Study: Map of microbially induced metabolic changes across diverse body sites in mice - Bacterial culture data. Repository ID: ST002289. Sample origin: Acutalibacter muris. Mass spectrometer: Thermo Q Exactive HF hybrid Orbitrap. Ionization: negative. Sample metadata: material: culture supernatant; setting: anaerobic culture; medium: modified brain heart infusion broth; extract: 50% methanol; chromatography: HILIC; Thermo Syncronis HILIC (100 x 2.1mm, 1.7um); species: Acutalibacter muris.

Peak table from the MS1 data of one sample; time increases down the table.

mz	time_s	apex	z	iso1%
354.847	399	4.1e4	-	-
372.818	399	2.9e4	-	-
318.808	399	1.4e4	-	-
247.111	400	8.8e4	1	12
219.844	400	8.8e4	-	-
209.833	400	8.5e4	-	-
253.825	400	8.0e4	-	-
136.909	400	6.9e4	-	-
127.870	400	6.9e4	-	-
236.844	400	6.3e4	-	-
258.817	400	5.3e4	-	-
256.820	400	4.8e4	-	-
296.799	400	3.7e4	-	-
370.821	400	3.0e4	-	-
265.850	400	2.5e4	-	-
360.792	400	2.2e4	-	-
138.906	400	2.2e4	-	-
203.843	400	2.1e4	-	-
319.081	400	1.7e4	-	-
260.814	400	1.7e4	-	-
92.932	400	1.5e4	-	-
92.909	400	1.4e4	-	-
220.852	400	1.3e4	-	-
136.894	400	1.2e4	-	-
165.843	400	1.2e4	-	-
340.735	400	1.1e5	-	-
518.604	400	8.7e4	-	-
442.675	400	8.7e4	-	-
298.750	400	7.0e4	-	-
382.719	400	7.0e4	-	-
94.907	400	6.4e4	-	-
516.607	400	6.4e4	-	-
446.669	400	5.6e4	-	-
476.619	400	4.6e4	-	-
578.560	400	4.5e4	-	-
534.578	400	4.1e4	-	-
474.622	400	3.8e4	-	-
183.834	400	3.6e4	-	-
355.161	400	3.6e4	-	-
574.565	400	3.4e4	-	-
163.846	400	3.2e4	-	-
456.652	400	3.0e4	-	-
182.834	400	2.6e4	-	-
297.100	400	2.5e4	-	-
472.625	400	2.0e4	-	-
448.666	400	1.9e4	-	-
608.510	400	1.8e4	-	-
553.905	400	1.8e4	-	-
305.069	400	1.5e4	-	-
220.813	400	1.4e4	-	-
492.594	400	1.4e4	-	-
283.087	400	1.3e4	-	-
434.761	400	1.2e4	-	-
432.638	400	1.2e4	-	-
490.596	400	1.1e4	-	-
170.854	401	6.6e4	-	-
404.684	401	6.4e4	-	-
398.693	401	5.2e4	-	-
418.661	401	5.1e4	-	-
416.664	401	4.9e4	-	-
500.633	401	4.8e4	-	-
221.902	401	4.0e4	-	-
332.749	401	2.9e4	-	-
391.137	401	2.8e4	-	-
304.741	401	2.6e4	-	-
348.723	401	2.2e4	-	-
184.831	401	1.6e4	-	-
497.675	401	1.6e4	-	-
480.614	401	1.6e4	-	-
177.859	401	1.5e4	-	-
223.899	401	1.5e4	-	-
582.553	401	1.5e4	-	-
632.524	401	1.3e4	-	-
94.917	401	1.3e4	-	-
439.716	401	1.3e4	-	-
94.932	401	1.2e4	-	-
509.923	401	1.2e4	-	-
356.755	401	1.1e4	-	-
515.645	401	1.1e4	-	-
462.643	402	5.6e4	-	-
221.841	402	3.5e4	-	-
522.598	402	3.5e4	-	-
406.681	402	2.8e4	-	-
414.667	402	2.8e4	-	-
242.789	402	2.7e4	-	-
362.700	402	2.5e4	-	-
174.860	402	1.4e4	-	-
263.844	402	1.4e4	-	-
434.635	402	1.3e4	-	-
300.747	402	1.1e5	-	-
346.726	402	7.4e4	-	-
214.835	402	7.4e4	-	-
358.706	402	6.6e4	-	-
356.709	402	4.1e4	-	-
440.678	402	3.3e4	-	-
592.536	402	3.1e4	-	-
197.755	402	2.8e4	-	-
532.581	402	2.8e4	-	-
350.764	402	2.6e4	-	-
493.950	402	2.5e4	-	-
596.531	402	2.5e4	-	-
514.610	402	2.4e4	-	-
390.708	402	2.3e4	-	-
195.759	402	2.1e4	-	-
180.859	402	1.9e4	-	-
202.801	402	1.8e4	-	-
172.842	402	1.7e4	-	-
316.721	402	1.7e4	-	-
170.855	402	1.6e4	-	-
495.678	402	1.5e4	-	-
178.858	402	1.3e4	-	-
511.920	402	1.3e4	-	-
162.825	402	1.3e4	-	-
692.479	402	1.2e4	-	-
174.839	402	1.1e4	-	-
288.767	403	1.1e5	-	-
460.646	403	9.2e4	-	-
80.975	403	8.7e4	-	-
378.033	403	8.7e4	-	-
228.812	403	8.5e4	-	-
444.672	403	8.3e4	-	-
458.649	403	7.5e4	-	-
302.744	403	6.8e4	-	-
162.800	403	6.6e4	-	-
388.711	403	6.5e4	-	-
380.030	403	6.0e4	-	-
120.927	403	5.9e4	-	-
203.798	403	5.9e4	-	-
576.562	403	5.8e4	-	-
360.703	403	5.5e4	-	-
520.601	403	4.9e4	-	-
504.627	403	4.7e4	-	-
156.877	403	4.6e4	-	-
136.861	403	4.2e4	-	-
274.791	403	4.2e4	-	-
478.617	403	3.8e4	-	-
536.575	403	2.9e4	-	-
590.539	403	2.9e4	-	-
420.658	403	2.8e4	-	-
495.947	403	2.7e4	-	-
594.534	403	2.7e4	-	-
138.859	403	2.5e4	-	-
464.640	403	2.4e4	-	-
321.074	403	2.4e4	-	-
230.809	403	2.2e4	-	-
290.765	403	2.1e4	-	-
218.800	403	2.1e4	-	-
634.521	403	2.0e4	-	-
220.797	403	2.0e4	-	-
240.792	403	1.8e4	-	-
650.495	403	1.7e4	-	-
394.007	403	1.5e4	-	-
376.677	403	1.1e4	-	-
358.150	403	1.1e4	-	-
502.630	403	6.3e4	-	-
217.029	403	6.3e4	-	-
162.877	403	6.3e4	-	-
112.897	403	4.9e4	-	-
560.588	403	4.4e4	-	-
437.988	403	4.4e4	-	-
435.991	403	4.3e4	-	-
161.849	403	3.9e4	1	17
558.591	403	3.0e4	-	-
200.047	403	2.8e4	-	-
322.936	403	2.8e4	-	-
580.557	403	2.5e4	-	-
119.946	403	2.3e4	-	-
652.492	403	2.2e4	-	-
439.985	403	2.1e4	-	-
451.965	403	2.0e4	-	-
222.794	403	1.4e4	-	-
422.655	403	1.2e4	-	-
508.621	403	1.1e4	-	-
162.800	404	5.5e4	-	-
82.972	404	3.6e4	-	-
562.586	404	3.1e4	-	-
636.518	404	1.8e4	-	-
275.087	404	1.6e4	-	-
244.786	404	1.6e4	-	-
572.568	404	1.3e4	-	-
159.844	404	1.3e4	-	-
135.970	404	1.2e4	-	-
524.595	404	1.1e4	-	-
222.029	405	9.0e4	-	-
429.197	405	2.8e4	-	-
217.864	405	2.7e4	-	-
521.184	405	2.7e4	-	-
92.934	405	2.7e4	-	-
470.674	405	2.3e4	-	-
506.624	405	2.2e4	-	-
94.918	405	1.7e4	-	-
94.931	405	1.7e4	-	-
453.962	405	1.6e4	-	-
164.909	405	1.6e4	-	-
134.894	405	1.5e4	-	-
310.000	405	1.4e4	-	-
358.003	405	1.2e4	-	-
328.906	405	1.1e4	-	-
426.693	405	1.1e4	-	-
298.061	405	1.0e4	-	-
